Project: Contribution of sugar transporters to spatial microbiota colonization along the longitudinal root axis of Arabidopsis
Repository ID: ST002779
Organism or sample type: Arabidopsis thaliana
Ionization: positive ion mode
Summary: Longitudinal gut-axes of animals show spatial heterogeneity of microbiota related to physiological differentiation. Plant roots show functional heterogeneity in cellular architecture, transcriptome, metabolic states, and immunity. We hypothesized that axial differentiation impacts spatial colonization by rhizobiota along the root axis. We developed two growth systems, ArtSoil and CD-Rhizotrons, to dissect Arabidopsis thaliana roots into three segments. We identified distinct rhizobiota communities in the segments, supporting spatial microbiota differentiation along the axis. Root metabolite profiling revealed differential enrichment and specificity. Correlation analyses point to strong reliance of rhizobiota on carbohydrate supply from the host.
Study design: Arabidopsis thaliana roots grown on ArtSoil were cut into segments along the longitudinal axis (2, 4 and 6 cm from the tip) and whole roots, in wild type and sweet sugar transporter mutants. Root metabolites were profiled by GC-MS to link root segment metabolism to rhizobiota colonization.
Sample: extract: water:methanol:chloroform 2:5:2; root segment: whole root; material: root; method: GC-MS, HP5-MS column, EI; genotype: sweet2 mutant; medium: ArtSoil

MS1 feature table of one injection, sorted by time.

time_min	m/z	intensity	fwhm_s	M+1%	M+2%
11.11	71.1	5.7e3	2	-	-
11.11	87.1	5.0e3	2	-	-
11.11	61.0	4.0e3	2	-	-
11.11	137.1	4.0e3	2	-	-
11.11	81.0	2.9e3	2	-	-
11.11	89.0	2.8e3	2	-	-
11.11	228.1	2.3e3	2	-	-
11.11	227.1	2.3e3	2	-	-
11.13	191.0	7.8e3	2	23	18
11.14	146.0	3.2e3	5	-	-
11.14	86.0	2.4e3	2	-	-
11.15	174.1	2.1e4	2	22	9
11.15	142.1	6.7e3	2	-	-
11.15	102.1	3.0e3	2	-	-
11.15	268.0	2.2e3	2	-	-
11.16	267.0	4.9e3	2	-	-
11.16	369.1	2.6e3	2	34	-
11.16	349.1	2.7e3	2	21	-
11.17	205.0	3.3e3	2	-	-
11.17	204.0	2.4e3	2	-	-
11.17	217.1	5.2e3	2	-	-
11.18	221.0	3.1e3	3	19	-
11.23	128.1	1.5e4	2	-	-
11.23	250.1	2.3e3	2	27	-
11.23	61.0	5.5e3	5	-	-
11.23	348.1	4.2e3	1	-	-
11.24	208.0	2.5e3	2	-	-
11.24	293.1	4.3e3	3	-	-
11.24	116.0	4.3e3	4	-	-
11.24	160.0	4.1e3	2	-	-
11.24	306.1	2.1e4	2	29	14
11.24	216.1	1.8e4	2	-	-
11.24	189.1	1.3e4	2	-	-
11.24	292.1	1.1e4	2	-	-
11.24	163.1	9.4e3	2	-	-
11.24	70.0	9.4e3	2	-	-
11.24	142.0	9.2e3	2	-	-
11.24	132.0	8.0e3	2	-	-
11.24	103.0	7.6e3	4	-	-
11.24	115.0	7.2e3	2	-	-
11.24	244.1	6.5e3	2	-	-
11.24	245.0	6.2e3	2	-	-
11.24	205.1	5.3e3	2	-	-
11.24	221.1	5.3e3	2	-	-
11.24	98.0	4.0e3	3	-	-
11.24	144.0	3.3e3	2	-	-
11.24	191.0	3.3e3	2	-	-
11.24	171.0	2.4e3	4	-	-
11.24	164.0	2.2e3	2	-	-
11.24	262.0	2.2e3	2	-	-
11.25	131.0	1.6e4	4	-	-
11.25	72.1	1.2e4	3	-	-
11.25	334.1	1.1e4	2	36	18
11.25	172.1	7.9e3	2	-	-
11.25	190.1	7.4e3	2	-	-
11.25	349.1	7.3e3	2	30	18
11.25	143.0	4.2e3	3	-	-
11.25	99.1	3.3e3	4	-	-
11.25	135.0	3.0e3	3	-	-
11.25	246.0	2.5e3	2	-	-
11.25	71.1	3.0e3	3	-	-
11.26	86.0	5.3e3	3	-	-
11.26	121.5	1.5e4	2	-	-
11.26	214.0	5.5e3	2	-	-
11.26	228.1	4.8e3	2	-	-
11.26	93.4	3.1e3	2	-	-
11.26	107.3	2.9e3	3	-	-
11.27	140.0	1.1e4	2	-	-
11.27	154.0	6.4e3	2	-	-
11.27	112.0	4.2e3	2	-	-
11.27	273.1	3.7e3	2	-	-
11.27	67.0	3.5e3	3	-	-
11.27	93.7	3.3e3	1	-	-
11.27	113.0	2.8e3	3	-	-
11.27	129.0	5.1e3	5	-	-
11.27	141.0	3.1e3	3	-	-
11.27	96.0	2.9e3	3	-	-
11.27	170.0	2.6e3	3	-	-
11.27	283.1	2.3e3	2	31	15
11.28	83.0	3.4e3	4	-	-
11.28	237.1	2.9e3	2	-	-
11.28	201.0	2.5e3	2	-	-
11.28	186.0	9.6e3	2	-	-
11.28	276.1	8.0e3	2	25	12
11.28	173.0	3.4e3	2	-	-
11.28	248.1	3.2e3	2	27	14
11.28	297.1	2.1e3	2	27	-
11.32	232.1	6.6e3	2	-	-
11.32	102.0	4.1e3	2	-	-
11.32	161.0	2.4e3	6	-	-
11.32	100.0	2.0e4	2	-	-
11.32	144.3	8.9e3	2	-	-
11.32	101.0	4.6e3	2	-	-
11.32	132.0	4.4e3	2	-	-
11.32	68.0	4.3e3	2	-	-
11.32	128.0	3.4e3	2	-	-
11.32	221.0	2.6e3	2	-	-
11.32	219.0	2.6e3	2	-	-
11.32	204.0	2.2e3	2	-	-
11.33	143.0	2.1e4	2	-	-
11.33	142.0	1.6e4	2	-	-
11.33	172.1	1.6e4	2	-	-
11.33	133.0	1.4e4	2	-	-
11.33	130.0	1.4e4	2	-	-
11.33	214.1	5.6e3	2	-	-
11.33	114.0	5.2e3	2	-	-
11.33	119.0	2.8e3	2	-	-
11.33	112.0	2.3e3	2	-	-
11.33	146.1	9.5e3	2	-	-
11.38	144.0	6.2e3	2	-	-
11.38	95.0	4.9e3	2	-	-
11.38	96.1	4.5e3	2	-	-
11.38	141.0	2.8e3	3	-	-
11.38	110.0	2.6e3	3	-	-
11.39	245.1	2.0e4	2	21	8
11.39	157.1	1.9e4	2	19	-
11.39	213.1	1.9e4	2	17	-
11.39	231.1	1.8e4	2	23	8
11.39	111.1	1.6e4	2	13	29
11.39	115.1	1.4e4	2	-	-
11.39	139.1	1.2e4	2	-	-
11.39	143.0	1.1e4	2	-	-
11.39	109.1	9.5e3	2	-	-
11.39	216.1	9.1e3	2	-	-
11.39	132.0	8.7e3	2	-	-
11.39	215.1	5.9e3	2	-	-
11.39	129.0	4.3e3	2	-	-
11.39	85.1	4.2e3	2	-	-
11.39	87.0	3.9e3	3	-	-
11.39	116.0	3.8e3	2	-	-
11.39	201.1	3.7e3	2	-	-
11.39	257.1	2.3e3	3	-	-
11.39	228.1	2.1e3	2	-	-
11.39	121.0	2.3e3	2	-	-
11.39	185.1	2.2e3	3	-	-
11.39	217.1	5.0e3	3	-	-
11.39	199.0	2.9e3	2	-	-
11.40	172.0	3.0e3	2	-	-
11.40	171.1	9.7e3	2	-	-
11.40	100.0	5.9e3	3	-	-
11.40	329.1	3.6e3	2	29	25
11.42	66.0	1.0e4	150	-	-
11.45	107.0	3.3e3	40	-	-
11.46	278.2	1.7e4	2	23	6
11.46	221.0	3.4e3	2	-	-
11.46	191.0	2.4e3	3	-	-
11.46	91.0	2.4e3	4	-	-
11.47	243.1	3.2e3	2	23	-
11.47	120.0	4.0e3	2	-	-
11.48	245.0	2.8e3	1	26	-
11.49	271.0	2.1e3	2	27	13
11.51	239.0	1.9e4	1	22	11
11.51	342.1	9.2e3	2	38	17
11.53	292.1	8.0e3	2	32	16
11.53	102.0	2.3e3	2	-	-
11.53	205.1	4.3e3	2	-	-
11.53	447.1	3.7e3	2	-	-
11.53	220.1	4.0e3	2	-	-
11.54	83.0	4.8e3	2	-	-
11.55	231.1	3.0e3	2	-	-
11.56	191.0	4.1e3	2	-	-
11.57	232.0	2.5e3	2	-	-
11.57	217.0	3.9e3	2	-	-
11.60	220.1	7.5e3	2	-	-
11.60	218.1	7.0e3	2	-	-
11.60	243.2	4.6e3	2	25	-
11.62	207.0	1.0e4	2	24	19
11.62	296.0	2.4e3	2	-	-
11.62	295.1	6.3e3	2	-	-
11.62	281.0	3.3e3	2	-	-
11.63	341.0	5.3e3	2	35	23
11.63	355.1	4.1e3	2	35	23
11.63	267.0	2.3e3	3	-	-
11.63	219.1	7.3e3	2	-	-
11.63	129.0	2.9e3	3	-	-
11.65	83.1	4.3e3	2	-	-
11.66	159.0	2.7e3	2	-	-
11.69	130.0	1.2e4	2	-	-
11.69	115.0	5.3e3	2	-	-
11.69	220.0	4.7e3	2	-	-
11.69	362.2	4.2e3	1	39	14
11.69	232.0	3.0e3	2	-	-
11.69	305.1	2.3e3	1	33	-
11.69	292.1	8.1e3	2	32	15
11.69	205.1	4.5e3	2	-	-
11.70	204.0	4.3e3	2	-	-
11.72	383.2	4.4e3	2	25	12
11.73	83.0	3.2e3	2	-	-
11.74	169.1	5.1e3	2	-	-
11.75	304.0	2.8e3	2	28	19
11.75	288.1	2.3e3	2	-	-
11.75	447.1	2.3e3	2	35	-
11.75	198.0	6.1e3	2	-	-
11.75	129.0	4.8e3	2	-	-
11.75	89.0	3.2e3	3	-	-
11.75	186.0	2.2e3	2	-	-
11.76	156.0	4.6e3	2	-	-
11.76	257.1	2.3e3	2	-	-
11.78	363.1	2.1e4	2	22	7
11.79	70.0	6.2e3	3	-	-
11.79	184.0	5.8e3	5	-	-
11.79	110.0	4.9e3	2	-	-
11.79	224.0	3.8e3	2	25	13
11.79	100.0	4.9e3	5	-	-
11.80	299.1	1.2e4	2	28	15
11.80	115.0	6.4e3	2	-	-
11.80	104.0	4.1e3	2	-	-
11.80	315.1	3.2e3	2	27	11
11.80	133.1	2.0e4	2	-	-
11.80	84.0	9.9e3	2	-	-
11.80	250.1	9.1e3	2	21	9
11.80	132.0	7.3e3	2	-	-
11.80	105.0	7.2e3	2	-	-
11.80	102.0	5.8e3	2	-	-
11.80	116.0	5.0e3	2	-	-
11.80	144.0	2.6e3	2	-	-
11.80	91.0	8.6e3	2	-	-
11.80	103.0	7.4e3	3	-	-
11.80	146.1	6.9e3	3	-	-
11.80	118.0	3.0e3	2	-	-
11.80	114.0	2.5e3	2	-	-
11.81	159.0	2.2e3	2	-	-
11.82	83.1	2.7e3	2	-	-
11.82	153.1	2.6e3	2	-	-
11.82	272.0	2.3e3	2	-	-
11.87	160.0	4.5e3	2	-	-
11.87	191.1	4.2e3	2	-	-
11.88	71.0	2.9e3	3	-	-
11.88	85.0	2.2e3	3	-	-
11.92	100.0	4.6e3	2	-	-
11.92	128.0	3.0e3	2	-	-
11.92	130.0	1.1e4	2	-	-
11.92	143.0	3.7e3	3	-	-
11.92	244.0	2.6e3	1	-	-
11.93	116.0	1.5e4	2	-	-
11.93	118.0	5.2e3	2	-	-
11.93	141.0	2.7e3	2	-	-
11.93	144.0	2.2e3	2	-	-
11.93	234.1	1.6e4	2	23	10
11.93	157.0	3.6e3	2	-	-
11.93	233.1	2.8e3	2	-	-
11.93	393.1	2.6e3	2	-	-
11.93	119.0	2.4e3	3	-	-
11.93	261.1	2.1e3	2	27	-
11.93	191.0	6.6e3	2	22	19
11.93	231.1	6.2e3	2	-	-
11.93	221.1	3.0e3	2	-	-
11.93	333.1	2.1e3	2	26	-
11.94	305.1	2.3e3	2	-	-
11.95	218.1	5.5e3	3	-	-
11.95	217.1	1.0e4	2	-	-
11.96	155.0	3.2e3	3	-	-
11.99	227.0	3.1e3	2	-	-
11.99	344.1	2.1e3	1	33	-
11.99	283.0	2.1e3	4	24	-
12.00	211.0	6.0e3	4	-	-
12.01	66.9	2.1e3	19	-	-
12.02	157.0	3.2e3	3	-	-
12.03	156.0	6.2e3	3	-	-
12.04	327.1	3.3e3	2	-	-
12.04	254.0	2.2e3	1	-	-
12.07	244.1	3.2e3	4	-	-
12.08	217.1	8.3e3	2	22	25
12.12	186.1	2.6e3	2	-	-
12.12	159.0	4.1e3	2	-	-
12.12	216.0	2.3e3	2	-	-
12.13	142.1	1.2e4	2	-	-
12.13	70.0	4.5e3	2	-	-
12.13	170.0	2.7e3	2	-	-
12.13	143.0	2.5e3	2	-	-
12.13	144.0	2.3e3	2	-	-
12.17	101.0	5.4e3	3	-	-
12.17	172.0	3.0e3	2	-	-
12.17	203.1	5.0e3	2	-	-
12.17	135.0	2.7e3	3	-	-
12.17	155.0	2.5e3	2	-	-
12.18	204.1	1.8e4	2	-	-
12.18	133.0	1.7e4	2	-	-
12.18	140.0	1.5e4	2	16	-
12.18	258.1	1.5e4	2	23	13
12.18	245.2	8.5e3	2	-	-
12.18	221.1	8.1e3	2	24	-
12.18	72.1	7.5e3	2	-	-
12.18	115.0	7.3e3	2	-	-
12.18	132.0	7.0e3	2	-	-
12.18	320.1	6.8e3	2	-	-
12.18	114.0	6.5e3	2	-	-
12.18	274.1	6.5e3	2	29	24
12.18	174.1	5.7e3	2	-	-
12.18	113.0	5.4e3	2	-	-
12.18	205.0	4.6e3	2	-	-
12.18	214.0	4.1e3	2	-	-
12.18	150.0	3.5e3	3	-	-
12.18	61.0	3.4e3	3	-	-
12.18	112.0	3.0e3	2	-	-
12.18	83.0	3.0e3	3	-	-
12.18	220.1	2.9e3	2	-	-
12.18	321.1	2.8e3	2	-	-
12.18	99.0	2.5e3	2	-	-
12.18	363.2	1.8e4	2	31	15
12.18	130.0	1.2e4	2	-	-
12.18	219.1	7.1e3	2	-	-
12.18	117.0	6.8e3	2	-	-
12.18	202.1	5.3e3	2	-	-
12.18	116.0	3.5e3	2	-	-
12.18	159.0	3.3e3	2	-	-
12.18	216.0	3.1e3	2	-	-
12.18	244.1	3.0e3	2	-	-
12.18	102.0	3.0e3	2	-	-
12.18	118.9	2.2e3	3	-	-
12.18	190.0	2.9e3	2	-	-
12.18	189.0	2.5e3	2	-	-
12.19	217.1	6.1e3	2	-	-
12.22	193.0	4.3e3	2	19	16
12.22	267.1	9.2e3	1	22	12
12.22	262.1	7.1e3	2	28	15
12.22	223.1	6.8e3	2	22	-
12.27	66.9	2.2e3	15	-	-
12.27	96.1	7.9e3	2	-	-
12.27	192.1	1.7e4	2	18	6
12.27	83.0	2.9e3	3	-	-
12.28	61.0	6.4e3	2	-	-
12.28	110.0	4.2e3	2	-	-
12.28	138.1	3.0e3	2	-	-
12.28	82.0	2.1e3	2	-	-
12.28	185.1	3.0e3	3	-	-
12.33	100.0	6.2e3	2	-	-
12.33	116.0	3.1e3	2	-	-
12.33	232.1	2.4e3	2	-	-
12.33	202.0	2.2e3	2	-	-
12.33	216.1	1.4e4	1	-	-
12.33	231.1	7.7e3	2	-	-
12.33	303.1	6.9e3	2	-	-
12.33	217.1	6.0e3	2	-	-
12.33	218.1	5.5e3	2	-	-
12.33	114.0	4.6e3	1	-	-
12.33	213.1	4.2e3	2	-	-
12.33	172.1	4.0e3	2	-	-
12.33	141.0	3.9e3	2	-	-
12.33	304.1	2.6e3	1	-	-
12.34	204.1	6.1e3	2	25	-
12.34	333.1	3.5e3	2	34	26
12.34	142.9	2.1e3	2	-	-
12.34	86.0	3.0e3	3	-	-
12.35	174.1	1.8e4	2	22	8
12.35	197.1	3.1e3	2	-	-
12.36	285.0	2.2e3	2	-	-
12.37	397.2	7.1e3	2	29	14
12.37	377.1	5.9e3	2	22	8
12.38	117.0	1.4e4	2	13	-
12.38	132.0	6.1e3	2	-	-
12.39	257.2	1.4e4	2	23	8
12.39	129.0	5.5e3	3	-	-
12.39	145.0	2.8e3	2	-	-
12.44	214.2	5.1e3	2	21	-
12.47	341.0	2.5e3	4	33	-
12.47	326.1	3.1e3	2	-	-
12.48	271.0	2.2e3	1	26	13
12.50	281.0	1.6e4	2	28	20
12.50	402.0	5.1e3	2	-	-
12.50	267.0	4.7e3	2	-	-
12.50	415.0	4.5e3	2	-	-
12.50	327.0	4.1e3	3	29	30
12.50	403.0	3.7e3	2	28	-
12.50	416.0	2.4e3	2	-	-
12.50	221.1	1.9e4	3	26	14
12.50	245.1	1.5e4	2	21	16
12.50	401.0	1.1e4	2	-	-
12.50	205.1	3.4e3	3	-	-
12.50	231.1	5.7e3	2	-	-
12.50	189.0	2.8e3	3	-	-
12.55	243.1	2.2e3	3	-	-
12.55	217.1	4.6e3	3	-	-
12.63	307.1	6.0e3	2	30	19
12.63	275.1	3.4e3	1	27	-
12.64	217.1	1.9e4	2	-	-
12.65	245.1	7.8e3	3	-	-
12.66	72.1	6.4e3	3	-	-
12.66	129.0	5.2e3	4	-	-
12.66	70.0	2.8e3	3	-	-
12.66	244.1	2.8e3	2	-	-
12.66	220.1	2.4e3	2	-	-
12.66	171.0	2.4e3	3	-	-
12.67	100.0	2.0e4	2	-	-
12.67	74.1	2.0e4	2	-	-
12.67	133.0	1.7e4	2	-	-
12.67	258.1	1.5e4	2	27	13
12.67	159.0	1.4e4	2	18	-
12.67	189.1	1.1e4	2	-	-
12.67	130.0	1.0e4	2	-	-
12.67	115.0	1.0e4	2	-	-
12.67	213.1	9.0e3	2	-	-
12.67	190.1	8.5e3	2	-	-
12.67	215.1	8.3e3	2	-	-
12.67	118.0	7.0e3	2	-	-
12.67	114.0	6.6e3	2	-	-
12.67	348.2	6.4e3	2	-	-
12.67	204.1	6.0e3	3	-	-
12.67	219.1	6.0e3	3	-	-
12.67	203.1	5.3e3	2	-	-
